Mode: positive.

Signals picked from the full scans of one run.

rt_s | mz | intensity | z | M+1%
32 | 130.970 | 1.6e1 | - | -
32 | 102.963 | 9.1e0 | - | -
33 | 178.991 | 1.0e1 | - | -
33 | 410.778 | 5.8e0 | - | -
34 | 128.951 | 1.6e1 | - | -
34 | 298.085 | 1.1e1 | - | -
34 | 159.961 | 5.1e0 | - | -
36 | 161.968 | 1.4e1 | - | -
36 | 128.033 | 7.1e0 | - | -
36 | 448.757 | 7.1e0 | - | -
38 | 294.863 | 7.1e0 | - | -
61 | 198.044 | 1.6e1 | - | -
62 | 584.129 | 1.7e1 | - | -
62 | 594.052 | 1.2e1 | - | -
62 | 186.983 | 1.1e1 | - | -
63 | 343.974 | 1.4e1 | - | -
64 | 116.070 | 1.5e1 | - | -
66 | 157.015 | 1.8e1 | - | -
66 | 143.031 | 1.1e1 | - | -
66 | 115.040 | 9.1e0 | - | -
66 | 789.863 | 7.1e0 | - | -
67 | 169.977 | 1.1e1 | - | -
68 | 145.051 | 1.3e1 | - | -
68 | 223.061 | 1.3e1 | - | -
69 | 414.013 | 1.3e1 | - | -
69 | 126.976 | 1.1e1 | - | -
69 | 913.087 | 1.0e1 | - | -
69 | 117.960 | 9.5e0 | - | -
71 | 154.970 | 1.1e1 | - | -
71 | 144.963 | 9.2e0 | - | -
72 | 264.015 | 1.1e1 | - | -
72 | 304.147 | 7.1e0 | - | -
73 | 140.954 | 1.6e1 | - | -
73 | 162.944 | 1.2e1 | - | -
73 | 680.864 | 4.1e0 | - | -
75 | 137.967 | 1.1e1 | - | -
77 | 586.917 | 6.1e0 | - | -
78 | 224.073 | 8.1e0 | - | -
78 | 134.048 | 7.2e0 | - | -
78 | 328.977 | 6.1e0 | - | -
